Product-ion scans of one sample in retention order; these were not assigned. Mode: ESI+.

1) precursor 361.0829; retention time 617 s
{346.0707  100; 328.0516  100; 331.0492  78; 328.1041  45; 297.0344  43; 303.0481  40; 303.0890  39; 347.0918  37; 345.1080  35; 345.0633  33; 205.0674  27; 305.1221  25; 235.0970  23; 189.2134  22; 316.0584  22; 269.0169  22; 219.1045  21; 179.1554  21}

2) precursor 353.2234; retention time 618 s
{165.0530  100; 109.1033  56; 299.2013  50; 145.0990  38; 81.0691  31; 243.1400  27; 215.1438  26; 95.0845  26; 189.0947  24; 147.1124  22; 159.1200  22; 69.0719  21; 107.0870  20; 133.1002  20; 191.1086  20; 173.1340  20; 231.1440  19; 127.1112  19}

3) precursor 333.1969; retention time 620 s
{257.1535  100; 315.1949  79; 127.1115  69; 316.2066  26; 145.1022  24; 71.0480  24; 229.1192  20; 95.0861  19; 258.1571  19; 81.0679  18; 333.2012  18; 93.0691  17; 109.1043  17; 121.1044  16; 183.1206  16; 185.1311  15; 165.0529  15; 157.1010  13}

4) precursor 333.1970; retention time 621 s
{257.1535  100; 315.1979  85; 127.1113  55; 316.1981  22; 258.1542  18; 71.0492  17; 121.1018  16; 211.1121  13; 173.1322  12; 145.1008  12; 183.1180  11; 201.1326  10; 131.0835  10; 143.0873  10; 81.0700  9; 109.1014  9; 297.1866  9; 131.0482  9}

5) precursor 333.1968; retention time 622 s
{315.1954  100; 257.1532  87; 127.1114  62; 71.0486  27; 316.1995  22; 121.1021  17; 258.1548  17; 145.1007  12; 211.1134  11; 131.0851  10; 159.0809  10; 143.0835  9; 183.1148  9; 131.0491  9; 109.0992  9; 128.1190  8; 297.1833  7; 159.1160  7}

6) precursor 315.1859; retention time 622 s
{257.1537  100; 300.0616  76; 159.0808  46; 127.1095  41; 131.0473  35; 160.0857  20; 258.1520  18; 143.0826  18; 81.0682  18; 215.1372  16; 171.0824  14; 129.0753  13; 107.0813  13; 71.0495  13; 299.0385  13; 297.1905  12; 131.0866  12; 199.1106  12}

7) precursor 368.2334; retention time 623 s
{315.1984  100; 257.1526  37; 127.1121  29; 316.2039  16; 297.1846  15; 229.1215  9; 71.0519  9; 171.1124  8; 333.2154  8; 269.1897  7; 183.1120  6; 201.1346  6; 121.1011  6; 133.1006  6; 258.1582  6; 147.0794  5; 299.2004  5; 109.0990  5}

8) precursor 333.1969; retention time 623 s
{315.1945  100; 257.1538  84; 127.1119  70; 71.0484  34; 316.2006  23; 258.1557  18; 229.1237  16; 173.1339  12; 297.1852  12; 121.1032  12; 211.1133  10; 131.0849  10; 109.1017  9; 189.0921  9; 128.1139  9; 159.0808  8; 183.1165  8; 131.0484  7}

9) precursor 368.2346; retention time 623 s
{315.1937  100; 257.1519  30; 316.1964  26; 127.1121  18; 297.1861  14; 317.2047  10; 333.2084  9; 229.1219  8; 71.0475  8; 211.1144  8; 131.0832  7; 269.1939  6; 143.0839  5; 258.1626  5; 287.1922  4; 173.1295  4; 217.1203  4; 145.0987  4}

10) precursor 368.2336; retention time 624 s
{315.1929  100; 257.1537  27; 316.1920  26; 127.1119  25; 297.1815  13; 333.2034  11; 229.1189  10; 121.1031  9; 269.1893  9; 128.1149  8; 211.1097  7; 189.1623  7; 99.0776  7; 258.1523  5; 145.0990  5; 109.1001  5; 173.1310  5; 259.2043  5}

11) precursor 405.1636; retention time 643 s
{295.0939  100; 387.1586  17; 296.0974  16; 291.0550  9; 281.0789  7; 388.1705  7; 292.0537  6; 281.2447  5; 293.0876  5}

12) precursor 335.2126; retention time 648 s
{131.0857  100; 145.1013  97; 105.0701  79; 187.1494  73; 185.1299  43; 109.1024  41; 271.2089  37; 169.1025  31; 91.0537  31; 155.0864  29; 197.1343  28; 107.0836  27; 135.1143  27; 125.0968  25; 133.1001  25; 299.1994  24; 159.1177  24; 199.1485  24}

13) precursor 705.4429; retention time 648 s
{317.2107  100; 299.2009  55; 335.2205  39; 271.2054  25; 318.2149  22; 253.1950  10; 300.2017  10; 289.2172  9; 336.2216  7; 272.2084  5; 254.2005  3; 173.1309  3; 259.1707  3; 290.2188  3; 243.2131  2; 319.2163  2; 337.2349  2; 131.0828  2}

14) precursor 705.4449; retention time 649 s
{317.2108  100; 299.1997  44; 335.2212  41; 271.2051  29; 318.2145  19; 253.1954  10; 289.2173  9; 336.2283  9; 300.2061  6; 272.2086  5; 259.1701  3; 353.2288  3; 319.2169  2; 254.2012  2; 301.2148  2; 290.2187  2; 173.1333  2; 145.0997  1}

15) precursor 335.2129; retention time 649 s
{131.0864  100; 145.1016  97; 105.0701  97; 187.1479  96; 109.1028  49; 185.1316  47; 197.1325  45; 271.2047  42; 169.1017  40; 133.1013  36; 125.0957  33; 159.1162  32; 161.0952  32; 155.0876  31; 95.0859  31; 173.1331  28; 157.1017  27; 69.0690  27}

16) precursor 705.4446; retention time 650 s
{317.2102  100; 299.1995  44; 335.2202  42; 271.2047  28; 318.2138  23; 253.1949  12; 336.2232  11; 289.2140  11; 300.2048  9; 272.2085  6; 353.2335  4; 173.1303  3; 319.2173  3; 290.2164  2; 254.1983  2; 259.1693  2; 301.2142  2; 243.2133  2}

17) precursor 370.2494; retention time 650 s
{271.2053  100; 299.2000  73; 253.1929  66; 145.1021  55; 131.0866  51; 187.1480  47; 109.1023  42; 169.1017  39; 125.0965  32; 197.1348  30; 173.1315  28; 289.2098  26; 95.0881  25; 300.2014  21; 272.2071  18; 133.1004  17; 157.1026  17; 143.0849  17}

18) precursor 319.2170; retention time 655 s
{165.0540  100; 189.0912  58; 145.1011  40; 81.0692  39; 149.0597  35; 109.1002  31; 95.0872  28; 69.0697  27; 105.0706  25; 131.0875  24; 151.0383  22; 301.2183  21; 133.0991  19; 167.0706  19; 177.0892  19; 91.0554  19; 123.1156  18; 159.1198  18}

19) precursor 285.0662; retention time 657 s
{270.0520  100; 271.0595  15; 94.0717  8; 81.0731  7; 231.1780  7; 174.0982  7; 95.0853  7; 167.0692  7; 109.1220  7; 109.1023  7; 192.0654  7; 253.0446  7; 254.0733  6; 107.0893  6; 131.0859  6; 256.0995  6; 168.0053  6; 145.1025  6}

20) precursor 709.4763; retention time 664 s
{319.2256  100; 337.2362  69; 301.2133  46; 291.2306  43; 273.2214  36; 320.2313  19; 255.2124  15; 245.1526  14; 302.2202  13; 338.2428  11; 199.1465  10; 292.2361  9; 274.2216  9; 145.1017  8; 235.1729  6; 256.2116  6; 143.1060  5; 127.1109  4}

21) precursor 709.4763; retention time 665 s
{319.2271  100; 337.2353  84; 301.2160  71; 291.2303  44; 273.2214  36; 320.2288  27; 255.2123  24; 338.2379  16; 245.1537  15; 302.2173  14; 274.2240  12; 292.2327  10; 199.1469  7; 143.1060  7; 145.1025  6; 256.2186  5; 131.0845  5; 247.1703  4}

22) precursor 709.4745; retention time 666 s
{319.2278  100; 337.2366  76; 301.2158  67; 273.2208  46; 291.2328  45; 255.2101  21; 320.2302  20; 245.1531  15; 302.2204  13; 338.2422  13; 292.2350  13; 145.1027  8; 199.1487  8; 274.2268  7; 143.1056  4; 263.1626  4; 189.0906  4; 235.1652  3}

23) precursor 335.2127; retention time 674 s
{105.0695  100; 145.1009  63; 197.1336  56; 155.0853  53; 131.0851  50; 173.1338  47; 69.0685  34; 299.2018  30; 199.1509  29; 143.0850  28; 187.1462  28; 93.0666  26; 91.0523  25; 185.1333  25; 229.1577  22; 253.2026  19; 271.2058  18; 95.0854  18}

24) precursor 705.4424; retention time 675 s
{317.2110  100; 299.1988  48; 335.2207  45; 271.2049  27; 318.2119  26; 197.1337  24; 289.2146  24; 253.1942  19; 336.2289  16; 319.2202  13; 300.2002  13; 301.2176  13; 191.1054  11; 272.2030  11; 290.2275  10; 337.2412  8; 229.1602  7; 189.0903  7}

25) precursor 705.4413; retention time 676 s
{317.2101  100; 335.2213  68; 299.1998  36; 289.2146  30; 271.2115  25; 336.2195  24; 318.2192  19; 197.1345  18; 301.2078  12; 191.1057  12; 319.2233  11; 253.2007  11; 229.1598  8; 189.0942  8; 199.1466  7; 272.2151  6; 173.1306  6; 290.2189  6}

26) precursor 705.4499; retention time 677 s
{317.2109  100; 335.2234  58; 299.1975  35; 271.2063  34; 289.2181  31; 229.1537  25; 318.2092  24; 197.1345  22; 336.2262  13; 319.2257  12; 290.2065  10; 300.2033  10; 301.2151  8; 253.1886  8; 255.2065  7; 273.2205  7; 197.1875  7; 337.2708  7}

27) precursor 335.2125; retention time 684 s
{299.2011  100; 185.1328  70; 127.1119  62; 121.0647  59; 121.1021  48; 71.0492  47; 109.1003  40; 213.1279  36; 131.0851  26; 143.0847  24; 167.0713  23; 300.2010  22; 107.0497  22; 107.0857  21; 149.0604  20; 95.0844  19; 145.0993  19; 169.1002  19}

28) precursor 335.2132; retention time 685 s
{299.2005  100; 121.1014  64; 127.1130  61; 185.1322  60; 71.0490  47; 121.0648  45; 149.0601  37; 145.0995  36; 109.1011  34; 131.0861  30; 107.0496  26; 300.2014  26; 167.0685  26; 213.1297  25; 317.2115  21; 229.1590  20; 135.1147  20; 143.0866  19}

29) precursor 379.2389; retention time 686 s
{145.1017  100; 105.0698  78; 255.2090  78; 187.1485  75; 199.1482  57; 201.1618  53; 131.0848  52; 273.2207  52; 143.0864  51; 109.1014  51; 301.2143  45; 149.0593  43; 157.1024  38; 171.1169  37; 133.1029  37; 69.0690  35; 185.1346  33; 95.0858  31}

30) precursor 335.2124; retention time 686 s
{299.2018  100; 185.1326  73; 121.0644  70; 127.1113  68; 121.1020  50; 149.0581  40; 213.1252  35; 71.0502  34; 145.0992  31; 107.0495  29; 107.0840  25; 167.0700  25; 109.1008  24; 300.2086  23; 131.0873  22; 169.0998  22; 173.1326  18; 69.0693  18}

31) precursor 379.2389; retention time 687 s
{145.1005  100; 105.0702  90; 255.2088  80; 187.1475  69; 131.0875  64; 201.1642  59; 109.1024  58; 199.1491  57; 273.2197  50; 143.0871  47; 171.1163  44; 149.0598  38; 127.1110  37; 185.1321  37; 159.1194  36; 301.2151  36; 157.1027  32; 95.0860  31}

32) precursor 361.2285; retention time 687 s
{145.1008  100; 105.0697  82; 131.0865  68; 109.1016  63; 201.1652  59; 187.1450  54; 199.1463  50; 81.0692  48; 149.0581  42; 255.2094  42; 159.1158  42; 143.0865  37; 185.1316  34; 95.0835  34; 171.1161  33; 107.0873  33; 133.0971  28; 119.0835  26}

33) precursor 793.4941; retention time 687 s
{361.2367  100; 379.2477  37; 301.2182  25; 362.2420  25; 380.2530  8; 319.2258  7; 273.2231  6; 363.2367  3; 397.2615  3; 255.2066  3; 315.2445  2; 302.2262  2; 274.2232  2; 283.2102  2; 343.2272  1; 320.2296  1; 231.1451  1}

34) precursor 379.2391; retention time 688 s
{145.1014  100; 105.0701  91; 109.1013  75; 187.1478  72; 255.2107  71; 131.0862  65; 199.1492  58; 201.1655  57; 273.2226  55; 143.0849  53; 149.0596  51; 171.1181  47; 301.2162  44; 159.1173  43; 95.0852  35; 185.1336  33; 107.0858  31; 127.1128  28}

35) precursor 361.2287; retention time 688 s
{145.1008  100; 105.0697  94; 201.1619  73; 109.1017  69; 187.1491  65; 131.0865  64; 199.1487  50; 255.2086  43; 149.0587  43; 107.0852  39; 159.1178  35; 143.0836  34; 171.1144  29; 91.0567  26; 81.0695  26; 95.0843  25; 157.1024  23; 185.1353  23}

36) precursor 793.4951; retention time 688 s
{361.2366  100; 379.2484  37; 362.2418  27; 301.2163  22; 380.2518  10; 319.2297  6; 273.2208  5; 255.2098  4; 302.2199  3; 363.2427  3; 320.2306  2; 315.2337  2; 397.2506  1}

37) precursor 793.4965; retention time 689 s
{361.2371  100; 379.2468  34; 301.2159  21; 362.2415  21; 380.2549  6; 273.2197  5; 319.2266  5; 302.2215  4; 255.2081  3; 363.2458  2; 315.2359  1; 397.2585  1; 245.1518  1; 343.2233  1; 320.2289  1; 274.2237  1}

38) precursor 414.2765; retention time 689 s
{255.2103  100; 273.2225  97; 301.2172  62; 361.2402  46; 109.1017  42; 199.1506  41; 145.1025  36; 187.1483  31; 274.2228  31; 171.1178  31; 131.0862  30; 201.1635  30; 283.2050  24; 127.1110  23; 302.2183  23; 71.0487  19; 256.2122  19; 143.0868  19}

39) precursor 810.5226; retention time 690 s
{379.2480  100; 414.2826  70; 361.2377  66; 397.2577  29; 380.2530  21; 415.2864  16; 362.2399  15; 301.2144  12; 398.2573  8; 381.2531  6; 319.2246  6; 416.2895  4; 302.2140  4; 301.2791  2; 399.2622  2; 315.2365  2; 255.2113  2; 273.2238  2}

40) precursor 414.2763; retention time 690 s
{301.2156  100; 255.2104  93; 273.2209  81; 201.1620  70; 361.2376  57; 145.1015  47; 131.0862  44; 109.1014  38; 187.1465  37; 302.2189  31; 199.1467  29; 105.0697  28; 159.1190  25; 283.2090  20; 157.1002  19; 362.2449  19; 256.2145  19; 274.2194  18}

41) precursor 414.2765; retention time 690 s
{301.2160  100; 255.2091  85; 273.2227  84; 145.1013  53; 361.2415  52; 201.1600  49; 187.1463  39; 109.1000  34; 131.0849  32; 199.1486  28; 159.1142  24; 105.0710  24; 274.2242  22; 171.1206  21; 283.2009  20; 189.0950  18; 362.2451  17; 302.2207  17}

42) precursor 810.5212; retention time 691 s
{379.2461  100; 361.2378  81; 414.2862  81; 397.2592  34; 380.2507  26; 301.2154  19; 415.2935  19; 362.2408  17; 398.2652  8; 319.2259  8; 416.2827  7; 315.2257  4; 255.2155  4; 273.2205  3; 398.7090  3; 417.2390  3; 381.2637  3; 399.3311  3}

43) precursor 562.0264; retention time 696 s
{255.0652  100; 256.0713  9; 560.0347  2; 255.1481  2; 166.1011  1; 349.1501  1}

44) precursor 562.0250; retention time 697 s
{255.0651  100; 256.0695  15; 259.1538  2; 225.1788  2}

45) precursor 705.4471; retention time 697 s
{317.2096  100; 299.2005  66; 335.2209  65; 271.2059  26; 318.2135  23; 289.2134  22; 336.2215  14; 300.2010  13; 197.1349  13; 255.0644  12; 253.1935  9; 229.1595  7; 318.2667  6; 301.2167  6; 255.2091  5; 319.2325  5; 191.1104  5; 199.1513  5}

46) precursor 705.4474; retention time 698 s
{317.2105  100; 299.2022  56; 335.2213  50; 271.2030  21; 318.2159  18; 289.2198  15; 300.2032  13; 253.1953  10; 336.2306  9; 197.1309  8; 272.2108  6; 317.3137  5; 229.1615  4; 255.0569  4; 319.2191  4; 199.1441  3; 337.2253  3; 191.1053  3}

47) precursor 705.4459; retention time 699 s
{317.2123  100; 335.2220  71; 299.1996  60; 271.2039  29; 318.2176  16; 289.2148  15; 336.2268  15; 300.2064  13; 197.1332  12; 253.1970  11; 229.1551  8; 272.2090  5; 189.0887  4; 301.2103  4; 199.1521  4; 290.2287  4; 319.2191  4; 185.1337  4}

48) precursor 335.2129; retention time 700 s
{165.0546  100; 105.0699  68; 95.0853  63; 81.0684  61; 137.0591  58; 197.1323  54; 69.0677  51; 185.1355  50; 143.0879  43; 145.1008  43; 131.0861  41; 109.1011  39; 205.0838  37; 299.1962  35; 123.1171  35; 119.0818  34; 271.2154  33; 151.0396  32}

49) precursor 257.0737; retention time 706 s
{153.0181  100; 131.0490  48; 255.0660  33; 103.0533  19; 154.0206  10; 151.0379  4; 132.0531  4; 91.0539  3; 123.0441  3; 107.0509  3; 173.0584  3; 79.0569  2; 179.0358  2; 68.9973  2; 239.0714  2; 155.0191  2; 147.1148  2; 215.0804  1}

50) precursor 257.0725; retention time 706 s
{153.0178  100; 131.0492  44; 255.0675  22; 103.0545  17; 154.0227  6; 132.0526  5; 151.0406  3; 79.0536  3; 107.0488  3; 173.0610  2; 123.0463  2; 179.0324  2; 91.0565  2; 105.0727  1; 77.0353  1; 215.0688  1; 68.9999  1; 104.0568  1}

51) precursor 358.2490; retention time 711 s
{245.1885  100; 263.2028  59; 305.2069  53; 287.1974  27; 219.1376  17; 281.2062  17; 127.1132  16; 173.1392  16; 261.1890  16; 159.1164  15; 147.1163  15; 246.1940  15; 264.2020  14; 145.1050  13; 269.1870  12; 193.1208  12; 306.2117  12; 121.1068  12}

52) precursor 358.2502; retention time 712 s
{245.1898  100; 263.2001  76; 305.2084  67; 287.2012  35; 159.1166  25; 261.1877  22; 246.1928  19; 288.2017  17; 219.1342  16; 281.2058  15; 264.2017  12; 173.1354  12; 259.2023  12; 71.0500  11; 243.1716  11; 201.1279  10; 306.2100  10; 217.1582  9}

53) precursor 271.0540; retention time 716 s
{168.0048  100; 153.0139  89; 131.0922  80; 243.0517  79; 105.0668  76; 165.0595  76; 214.1912  74; 105.0350  69; 242.0544  63; 253.1980  62; 157.1045  61}

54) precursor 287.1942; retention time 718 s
{270.0523  100; 271.0557  70; 285.0764  29; 272.0567  11; 168.0047  5; 243.0621  1; 273.0617  1; 242.0644  1}

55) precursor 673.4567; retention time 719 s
{301.2167  100; 245.1541  40; 255.2116  37; 273.2212  27; 302.2213  13; 319.2294  9; 189.0927  9; 283.1989  8; 246.1579  6; 109.1016  6; 274.2249  6; 127.1138  6; 233.1502  5; 256.2296  4; 149.0583  4; 171.1136  4; 199.1459  4; 231.1391  4}

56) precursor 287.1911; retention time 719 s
{270.0523  100; 271.0559  65; 285.0744  26; 272.0606  12; 168.0053  8; 273.0603  2; 183.1130  2; 109.1018  2; 157.0923  2; 95.0857  1; 133.1022  1; 241.0552  1; 131.0797  1; 173.1301  1; 239.0618  1; 161.0938  1; 242.0628  1; 119.0836  1}

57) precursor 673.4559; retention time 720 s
{301.2157  100; 245.1541  44; 255.2115  33; 273.2209  27; 302.2184  20; 283.2065  11; 246.1586  8; 189.0925  7; 127.1108  6; 319.2287  5; 274.2226  5; 109.1007  5; 256.2153  5; 187.1457  5; 233.1533  4; 231.1391  4; 145.1018  4; 199.1479  3}

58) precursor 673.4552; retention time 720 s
{301.2162  100; 245.1534  44; 255.2116  28; 273.2211  27; 302.2181  23; 283.2039  10; 109.1007  9; 127.1096  8; 246.1576  7; 189.0892  6; 256.2146  6; 274.2237  6; 319.2259  5; 187.1475  4; 231.1424  4; 149.0583  3; 199.1481  3; 191.1025  3}

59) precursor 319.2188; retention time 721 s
{187.1477  100; 105.0703  41; 133.1019  39; 71.0491  34; 127.1121  34; 145.1002  30; 188.1507  27; 143.0847  24; 171.1165  24; 109.1022  23; 131.0864  21; 199.1505  19; 81.0691  17; 93.0707  17; 273.2279  16; 159.1159  16; 147.1156  15; 157.1031  14}

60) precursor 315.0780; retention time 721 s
{300.0629  100; 301.0662  16; 168.0097  6; 302.0752  2; 105.0720  1}

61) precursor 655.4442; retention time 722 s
{301.2147  100; 245.1529  57; 255.2120  42; 273.2172  36; 301.0681  27; 302.2205  26; 283.2068  21; 299.2003  18; 189.0906  12; 302.0831  10; 246.1598  10; 175.1486  10; 187.1482  9; 127.1137  9; 274.2077  9; 175.1204  8; 300.2085  8; 173.1355  7}

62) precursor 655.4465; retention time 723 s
{301.2176  100; 255.2119  51; 245.1549  50; 273.2203  27; 301.0741  25; 302.2146  16; 109.0997  14; 189.0910  14; 283.2108  13; 299.1972  11; 187.1560  11; 302.0720  11; 191.1053  10; 284.2071  9; 199.1414  8; 95.0820  8; 246.1559  7; 274.2161  7}

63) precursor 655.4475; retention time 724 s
{301.2151  100; 245.1546  53; 255.2131  48; 189.0923  27; 302.2155  26; 273.2244  25; 301.0668  17; 109.1033  12; 127.1099  12; 219.1382  10; 274.2248  10; 283.2172  10; 246.1609  9; 199.1470  9; 187.1448  9; 302.0702  9; 233.1538  8; 123.1143  7}

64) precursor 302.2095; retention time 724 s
{255.2101  100; 109.1005  81; 199.1464  62; 286.0459  58; 95.0861  57; 107.0857  57; 93.0689  52; 258.0493  49; 159.1175  47; 145.1016  46; 135.1163  43; 147.1146  34; 105.0708  32; 135.0412  29; 91.0547  27; 119.0855  27; 143.0847  26; 69.0701  26}

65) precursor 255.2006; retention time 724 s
{199.1433  100; 157.1018  96; 143.0870  85; 105.0712  83; 119.0822  78; 159.1157  72; 81.0697  65; 121.1011  65; 145.1008  53; 173.1287  45; 131.0878  43; 171.1209  43; 93.0714  40; 185.1264  38; 129.0721  36; 161.1316  36; 201.1641  36; 79.0550  35}

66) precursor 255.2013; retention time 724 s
{255.2022  100; 105.0718  90; 107.0853  85; 143.0827  74; 145.1013  70; 213.1637  66; 119.0868  58; 147.1187  55; 93.0686  53; 157.1159  52; 161.1298  52; 171.1195  51; 159.1162  50; 201.1592  48; 153.0169  47; 185.1295  42; 91.0526  41; 81.0721  41}

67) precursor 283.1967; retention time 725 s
{270.0527  100; 271.0560  11; 242.0631  4; 168.0066  3; 171.1170  3; 147.1175  3; 199.1455  2; 175.1486  2; 255.2070  2; 145.1016  2; 169.0952  2; 119.0859  2; 265.1873  2; 283.1980  2; 99.0853  2; 79.0623  2; 107.0858  2; 93.0680  2}

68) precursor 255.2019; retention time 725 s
{119.0826  100; 157.1021  85; 153.0185  72; 93.0706  67; 145.0991  63; 159.1170  61; 95.0843  58; 81.0681  49; 171.1211  49; 213.1608  43; 186.1438  40; 199.1454  40; 107.0863  39; 133.1018  38; 185.1304  37; 143.0896  33; 119.1133  32; 131.0878  31}

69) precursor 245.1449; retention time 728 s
{157.1009  100; 199.1512  52; 107.0852  45; 159.1176  44; 143.0836  42; 131.0861  38; 91.0556  36; 105.0708  35; 95.0869  33; 145.1009  33; 142.0768  24; 185.0938  22; 185.1276  21; 93.0720  20; 117.0691  20; 81.0699  19; 227.1414  19; 158.1035  18}

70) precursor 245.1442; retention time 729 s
{157.1023  100; 145.1014  68; 143.0851  63; 199.1489  57; 131.0852  43; 159.1154  40; 95.0860  38; 107.0867  36; 91.0543  34; 105.0691  31; 93.0692  27; 79.0532  23; 117.0703  20; 189.0886  19; 129.0695  18; 81.0705  18; 119.0849  17; 158.1043  15}

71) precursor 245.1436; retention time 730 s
{157.1011  100; 199.1480  57; 159.1160  52; 145.1012  51; 95.0855  46; 143.0864  44; 105.0697  40; 131.0861  37; 107.0861  35; 91.0545  34; 93.0691  28; 129.0695  22; 79.0542  20; 117.0698  19; 119.0847  19; 185.0954  19; 189.0905  17; 81.0695  17}

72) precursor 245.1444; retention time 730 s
{157.1010  100; 199.1488  63; 143.0865  51; 145.1008  49; 105.0698  42; 159.1163  42; 131.0859  41; 95.0855  40; 107.0863  32; 91.0547  31; 117.0694  27; 93.0701  23; 129.0693  22; 185.0969  22; 79.0545  22; 189.0905  21; 81.0697  20; 158.1035  20}

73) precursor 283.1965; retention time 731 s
{270.0520  100; 171.1170  14; 199.1458  12; 255.2113  11; 107.0842  10; 145.1027  10; 91.0526  8; 271.0544  7; 95.0852  7; 105.0759  7; 213.1674  6; 159.1156  6; 185.1332  6; 131.0823  6; 117.0723  6; 119.0800  6; 143.0814  6; 93.0709  5}

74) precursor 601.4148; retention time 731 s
{245.1553  100; 583.4084  44; 565.4053  33; 566.4051  27; 301.2166  25; 584.4136  25; 231.1412  23; 109.1004  22; 283.2036  20; 189.0879  20; 95.0867  18; 369.2770  17; 601.4210  16; 255.2123  15; 555.4129  14; 149.0602  14; 135.1169  13; 537.4236  13}

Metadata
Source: Eremophila cuneifolia
Instrument: micrOTOF-Q II
Setting: eremean
Phylogenetic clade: h11
Material: leaf extract
Data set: Plant tribe Myoporeae: 291 species and subspecies
Repository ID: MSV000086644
